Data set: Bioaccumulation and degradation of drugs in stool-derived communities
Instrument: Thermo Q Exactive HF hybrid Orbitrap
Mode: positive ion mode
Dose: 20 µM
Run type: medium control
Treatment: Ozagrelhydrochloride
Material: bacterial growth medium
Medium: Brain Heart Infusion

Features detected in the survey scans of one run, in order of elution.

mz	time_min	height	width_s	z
118.0653	3.43	2.2e6	3	-
86.0604	3.44	8.6e5	2	-
86.0969	3.44	4.2e6	4	-
60.0450	3.46	1.5e6	2	-
86.0604	3.46	8.9e5	2	-
90.0553	3.47	3.3e6	3	-
72.0813	3.47	1.9e6	11	-
214.1014	3.48	3.3e5	5	-
118.0653	3.50	2.3e6	4	-
61.0402	3.50	1.2e6	17	-
90.0553	3.51	3.3e6	3	-
84.0812	3.53	6.3e5	4	1
107.0705	3.55	1.0e6	13	-
182.9852	3.55	3.2e6	41	-
60.0449	3.55	1.6e6	4	-
118.0653	3.56	2.3e6	5	-
61.0402	3.56	1.2e6	3	-
90.0553	3.57	3.3e6	8	-
86.0604	3.58	7.0e5	8	-
74.0969	3.59	1.3e6	3	-
61.0402	3.60	1.3e6	4	-
60.0449	3.61	1.5e6	3	-
537.5355	3.61	4.6e5	8	1
102.1280	3.64	1.0e6	19	-
74.0969	3.65	1.2e6	2	-
74.0969	3.67	1.2e6	6	-
90.0553	3.67	3.1e6	2	-
102.1280	3.67	1.1e6	3	-
118.0653	3.68	2.2e6	8	-
60.0449	3.68	2.0e6	5	-
72.0813	3.68	1.8e6	3	-
88.1125	3.70	7.0e5	14	-
90.0553	3.71	3.2e6	2	-
72.0813	3.72	1.8e6	2	-
72.0813	3.74	1.7e6	2	-
83.0608	3.75	3.3e5	13	-
60.0449	3.77	2.1e6	6	-
72.0813	3.79	1.8e6	2	-
61.0403	3.79	1.2e6	2	-
